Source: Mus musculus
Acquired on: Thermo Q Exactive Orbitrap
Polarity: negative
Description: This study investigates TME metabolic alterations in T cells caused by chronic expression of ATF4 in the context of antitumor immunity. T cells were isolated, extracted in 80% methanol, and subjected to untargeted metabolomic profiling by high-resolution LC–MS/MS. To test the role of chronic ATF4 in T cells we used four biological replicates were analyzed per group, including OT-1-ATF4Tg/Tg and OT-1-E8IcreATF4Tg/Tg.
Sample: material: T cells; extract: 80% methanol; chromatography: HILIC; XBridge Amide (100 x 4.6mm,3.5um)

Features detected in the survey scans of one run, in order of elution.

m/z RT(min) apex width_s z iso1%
76.0123 1.76 2.8e4 29 - -
217.1193 1.76 2.8e4 27 - -
118.0298 1.76 2.7e4 41 - -
132.0666 1.76 2.6e4 48 - -
203.0826 1.76 2.3e4 61 - -
117.0458 1.76 2.3e4 16 - -
223.1086 1.76 2.2e4 35 - -
199.1088 1.79 2.3e5 147 - -
153.0670 1.79 2.3e5 142 - -
183.0775 1.79 2.0e5 140 - -
130.1279 1.79 9.0e4 33 - -
147.0452 1.79 8.9e4 57 - -
185.0930 1.79 8.8e4 62 - -
169.0982 1.79 7.7e4 62 - -
126.0561 1.79 7.5e4 59 - -
116.0674 1.79 7.3e4 36 - -
127.0149 1.79 6.2e4 36 - -
143.0542 1.79 5.4e4 72 - -
174.0560 1.79 5.3e4 55 - -
145.0699 1.79 5.0e4 94 - -
295.1399 1.79 4.9e4 51 - -
207.0509 1.79 2.9e4 55 - -
170.0461 1.79 2.7e4 28 - -
198.1499 1.79 2.7e4 62 - -
139.0878 1.79 2.3e4 47 - -
123.0313 1.79 2.0e4 16 - -
191.0561 1.82 8.6e4 62 - -
228.1241 1.82 4.5e4 72 - -
89.0175 1.82 4.4e4 27 - -
195.1137 1.82 4.0e4 53 - -
130.2431 1.85 1.8e5 28 - -
129.9307 1.85 1.3e5 19 - -
116.2029 1.85 5.4e4 28 - -
115.9401 1.85 4.6e4 29 - -
129.0922 1.85 3.5e4 66 - -
180.0415 1.85 3.2e4 29 - -
119.1711 1.85 2.7e4 15 - -
118.8982 1.85 2.4e4 14 - -
84.0094 1.87 3.4e5 16 - -
195.8108 1.87 2.6e5 39 - -
88.9373 1.87 1.0e5 7 - -
129.9330 1.87 9.2e4 7 - -
88.0123 1.87 3.4e4 37 - -
173.0720 1.87 2.0e4 36 - -
197.8079 1.90 3.1e5 39 - -
143.0827 1.90 2.9e4 72 - -
195.0874 1.90 2.5e4 55 - -
130.0825 1.93 2.0e5 21 - -
167.0350 1.93 4.2e4 72 - -
116.0678 1.96 7.1e4 69 - -
168.0303 1.96 2.0e4 9 - -
154.0703 1.96 1.9e4 49 - -
102.0560 1.99 7.3e4 88 - -
184.0382 1.99 2.4e4 43 - -
118.9999 1.99 1.8e4 49 - -
270.2518 1.99 1.7e4 16 - -
104.0253 2.02 4.2e4 9 - -
201.1131 2.02 2.0e4 43 - -
146.0612 2.02 1.9e4 21 - -
155.0713 2.02 1.8e4 22 - -
168.0665 2.02 1.7e4 14 - -
271.2275 2.05 1.7e4 28 - -
130.0511 2.08 2.8e5 22 - -
132.0566 2.08 2.2e5 10 - -
130.0924 2.08 2.0e5 33 - -
120.0567 2.08 1.1e5 10 - -
129.9328 2.08 7.9e4 5 - -
142.0872 2.08 5.0e4 72 - -
60.0198 2.08 3.0e4 12 - -
131.0928 2.10 4.2e4 14 - -
172.8304 2.10 2.2e4 35 - -
179.0938 2.10 2.1e4 28 - -
179.0461 2.10 2.1e4 26 - -
213.1494 2.10 1.8e4 14 - -
206.0933 2.10 1.7e4 14 - -
241.1193 2.13 2.5e4 38 - -
130.0665 2.13 2.2e4 30 - -
257.1617 2.16 2.5e4 42 - -
233.0929 2.16 2.0e4 42 - -
158.9117 2.19 5.4e4 52 - -
156.9976 2.19 3.9e4 14 - -
119.0391 2.19 3.8e4 38 - -
198.1135 2.19 2.0e4 19 - -
170.8332 2.22 4.5e4 47 - -
124.0016 2.22 4.1e4 38 - -
168.9893 2.22 2.1e4 17 - -
146.9967 2.22 1.9e4 9 - -
169.0870 2.22 1.7e4 35 - -
175.0012 2.25 3.7e4 62 - -
119.9470 2.25 3.6e4 40 - -
130.1027 2.25 2.8e4 28 - -
336.9709 2.25 2.0e4 28 - -
112.8960 2.25 1.8e4 17 - -
115.0036 2.25 1.8e4 28 - -
127.0013 2.28 6.4e4 19 - -
129.0193 2.28 5.3e4 19 - -
119.0306 2.28 3.6e4 28 - -
311.2956 2.28 3.0e4 55 - -
141.0113 2.28 2.8e4 47 - -
164.0645 2.28 2.4e4 35 - -
